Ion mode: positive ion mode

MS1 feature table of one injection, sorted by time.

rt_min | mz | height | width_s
15.65 | 569.470 | 4.0e1 | 3
15.65 | 651.669 | 3.8e1 | 6
15.65 | 663.474 | 3.7e1 | 2
15.65 | 688.681 | 3.6e1 | 4
15.65 | 365.291 | 3.4e1 | 3
15.65 | 625.658 | 3.2e1 | 3
15.65 | 472.377 | 3.1e1 | 6
15.66 | 396.336 | 9.2e1 | 15
15.66 | 490.434 | 8.4e1 | 28
15.66 | 575.533 | 7.3e1 | 8
15.66 | 557.464 | 6.4e1 | 8
15.66 | 461.380 | 5.7e1 | 10
15.66 | 339.346 | 3.5e1 | 9
15.66 | 686.544 | 3.5e1 | 3
15.67 | 556.453 | 1.1e2 | 4
15.67 | 616.576 | 9.9e1 | 4
15.67 | 634.621 | 8.9e1 | 3
15.67 | 579.564 | 8.2e1 | 7
15.67 | 598.516 | 7.0e1 | 5
15.67 | 481.447 | 6.5e1 | 7
15.67 | 467.427 | 6.3e1 | 6
15.67 | 449.378 | 6.2e1 | 10
15.67 | 700.550 | 5.1e1 | 3
15.67 | 617.460 | 4.6e1 | 7
15.67 | 637.653 | 4.5e1 | 4
15.67 | 352.305 | 3.7e1 | 7
15.67 | 224.992 | 3.4e1 | 11
15.67 | 570.610 | 3.3e1 | 3
15.67 | 678.256 | 3.2e1 | 8
15.68 | 618.595 | 9.7e1 | 24
15.68 | 586.530 | 9.7e1 | 5
15.68 | 424.370 | 8.7e1 | 3
15.68 | 484.485 | 8.4e1 | 11
15.68 | 436.384 | 7.4e1 | 21
15.68 | 545.475 | 6.7e1 | 5
15.68 | 670.616 | 6.4e1 | 12
15.68 | 443.339 | 6.3e1 | 13
15.68 | 158.968 | 6.2e1 | 5
15.68 | 664.680 | 5.3e1 | 4
15.68 | 501.395 | 5.2e1 | 5
15.68 | 415.300 | 4.3e1 | 4
15.68 | 367.319 | 3.8e1 | 11
15.68 | 200.998 | 3.4e1 | 6
15.68 | 511.379 | 3.2e1 | 4
15.69 | 498.404 | 1.1e2 | 7
15.69 | 573.478 | 8.0e1 | 4
15.69 | 547.502 | 7.8e1 | 42
15.69 | 577.554 | 7.8e1 | 11
15.69 | 626.582 | 7.5e1 | 7
15.69 | 553.555 | 7.3e1 | 6
15.69 | 591.571 | 6.1e1 | 10
15.69 | 459.353 | 5.3e1 | 6
15.69 | 501.405 | 5.2e1 | 3
15.69 | 744.575 | 3.3e1 | 9
15.69 | 702.549 | 9.0e1 | 8
15.69 | 146.984 | 7.6e1 | 13
15.69 | 505.450 | 7.2e1 | 9
15.69 | 581.586 | 4.9e1 | 3
15.69 | 406.335 | 3.8e1 | 6
15.69 | 663.461 | 3.5e1 | 8
15.70 | 466.421 | 9.9e1 | 10
15.70 | 519.473 | 7.6e1 | 5
15.70 | 561.518 | 7.4e1 | 15
15.70 | 384.350 | 6.3e1 | 21
15.70 | 527.540 | 4.9e1 | 15
15.70 | 357.263 | 4.9e1 | 16
15.70 | 499.505 | 4.3e1 | 10
15.71 | 572.436 | 9.9e1 | 4
15.71 | 658.506 | 9.6e1 | 6
15.71 | 746.564 | 7.4e1 | 12
15.71 | 241.887 | 6.6e1 | 16
15.71 | 597.611 | 4.6e1 | 3
15.71 | 407.332 | 4.3e1 | 5
15.71 | 688.666 | 3.6e1 | 5
15.72 | 571.468 | 9.2e1 | 11
15.72 | 582.599 | 7.2e1 | 8
15.72 | 158.965 | 6.0e1 | 7
15.72 | 476.414 | 5.9e1 | 8
15.72 | 515.418 | 5.1e1 | 3
15.72 | 426.399 | 4.8e1 | 10
15.72 | 485.496 | 3.8e1 | 4
15.73 | 642.561 | 7.8e1 | 7
15.73 | 142.991 | 6.8e1 | 22
15.73 | 593.571 | 6.0e1 | 8
15.73 | 475.404 | 6.0e1 | 9
15.73 | 555.576 | 5.0e1 | 6
15.73 | 183.969 | 3.9e1 | 3
15.73 | 645.610 | 3.8e1 | 5
15.73 | 791.600 | 3.4e1 | 3
15.73 | 700.667 | 3.4e1 | 3
15.73 | 760.595 | 3.3e1 | 5
15.74 | 565.553 | 9.7e1 | 12
15.74 | 452.407 | 9.4e1 | 8
15.74 | 636.641 | 9.3e1 | 12
15.74 | 401.287 | 8.6e1 | 24
15.74 | 241.884 | 6.7e1 | 5
15.74 | 481.446 | 6.1e1 | 4
15.74 | 609.610 | 5.9e1 | 11
15.74 | 397.339 | 5.5e1 | 7
15.74 | 545.480 | 5.4e1 | 3
15.74 | 623.628 | 5.4e1 | 12
15.74 | 287.889 | 5.0e1 | 7
15.74 | 448.380 | 4.8e1 | 6
15.74 | 575.437 | 4.4e1 | 4
15.75 | 454.377 | 1.1e2 | 8
15.75 | 563.531 | 1.0e2 | 24
15.75 | 512.408 | 8.8e1 | 4
15.75 | 568.580 | 8.8e1 | 10
15.75 | 441.373 | 8.2e1 | 5
15.75 | 662.658 | 7.0e1 | 10
15.75 | 341.930 | 6.6e1 | 7
15.75 | 489.341 | 6.4e1 | 7
15.75 | 477.421 | 5.5e1 | 3
15.75 | 425.375 | 5.3e1 | 4
15.75 | 415.307 | 4.9e1 | 5
15.75 | 672.652 | 4.4e1 | 4
15.75 | 583.594 | 4.2e1 | 2
15.75 | 457.354 | 4.0e1 | 4
15.75 | 282.280 | 3.9e1 | 12
15.75 | 313.244 | 3.6e1 | 6
15.75 | 382.956 | 3.0e1 | 9
15.75 | 660.640 | 7.2e1 | 12
15.75 | 686.540 | 5.0e1 | 5
15.75 | 631.590 | 4.9e1 | 3
15.75 | 684.203 | 3.3e1 | 6
15.75 | 707.490 | 3.0e1 | 6
15.76 | 525.513 | 8.4e1 | 6
15.76 | 621.615 | 6.0e1 | 15
15.77 | 634.622 | 9.2e1 | 5
15.77 | 509.480 | 8.4e1 | 4
15.77 | 435.363 | 7.8e1 | 11
15.77 | 533.478 | 7.1e1 | 9
15.77 | 411.362 | 6.1e1 | 9
15.77 | 527.535 | 5.9e1 | 6
15.77 | 469.451 | 4.9e1 | 4
15.77 | 663.664 | 3.7e1 | 8
15.78 | 495.461 | 8.8e1 | 12
15.78 | 702.540 | 8.8e1 | 26
15.78 | 557.453 | 6.9e1 | 8
15.78 | 669.296 | 5.4e1 | 3
15.78 | 596.509 | 4.5e1 | 3
15.78 | 511.395 | 4.2e1 | 5
15.78 | 570.597 | 3.5e1 | 4
15.78 | 678.278 | 3.3e1 | 6
15.78 | 453.781 | 3.2e1 | 6
15.79 | 620.610 | 1.1e2 | 18
15.79 | 543.447 | 7.3e1 | 7
15.79 | 519.464 | 7.2e1 | 12
15.79 | 517.450 | 7.0e1 | 10
15.79 | 638.662 | 6.1e1 | 8
15.79 | 456.454 | 5.7e1 | 6
15.79 | 154.991 | 4.8e1 | 3
15.79 | 542.571 | 3.7e1 | 5
15.80 | 542.447 | 1.1e2 | 5
15.80 | 479.430 | 7.6e1 | 17
15.80 | 470.470 | 7.0e1 | 11
15.80 | 528.550 | 5.3e1 | 15
15.80 | 664.668 | 5.2e1 | 3
15.80 | 514.538 | 4.3e1 | 9
15.80 | 675.662 | 4.2e1 | 7
15.80 | 165.993 | 3.2e1 | 6
15.80 | 586.527 | 1.1e2 | 2
15.80 | 438.390 | 1.1e2 | 7
15.80 | 498.506 | 9.7e1 | 7
15.80 | 504.449 | 9.4e1 | 23
15.80 | 535.503 | 9.3e1 | 16
15.80 | 477.413 | 7.2e1 | 9
15.80 | 447.364 | 6.9e1 | 8
15.80 | 449.384 | 6.2e1 | 3
15.80 | 502.434 | 6.0e1 | 7
15.80 | 626.554 | 5.6e1 | 4
15.80 | 412.375 | 4.4e1 | 7
15.80 | 834.628 | 4.3e1 | 3
15.80 | 597.612 | 4.1e1 | 5
15.80 | 365.284 | 3.9e1 | 7
15.81 | 511.498 | 8.0e1 | 10
15.81 | 436.375 | 7.8e1 | 10
15.81 | 607.600 | 7.0e1 | 4
15.81 | 617.588 | 4.8e1 | 2
15.81 | 630.480 | 4.7e1 | 3
15.81 | 651.661 | 4.4e1 | 7
15.81 | 365.290 | 4.2e1 | 6
15.81 | 663.655 | 4.2e1 | 4
15.81 | 747.559 | 4.1e1 | 8
15.81 | 665.688 | 3.7e1 | 11
15.81 | 409.930 | 3.5e1 | 3
15.82 | 406.935 | 1.1e2 | 3
15.82 | 648.639 | 1.0e2 | 12
15.82 | 465.408 | 8.8e1 | 12
15.82 | 612.534 | 8.0e1 | 7
15.82 | 463.398 | 7.8e1 | 10
15.82 | 481.451 | 7.5e1 | 4
15.82 | 474.388 | 5.9e1 | 13
15.82 | 367.315 | 5.3e1 | 12
15.82 | 486.392 | 4.0e1 | 3
15.82 | 498.126 | 3.7e1 | 5
15.82 | 715.195 | 3.2e1 | 10
15.83 | 498.397 | 1.1e2 | 10
15.83 | 549.512 | 9.5e1 | 11
15.83 | 616.474 | 8.9e1 | 5
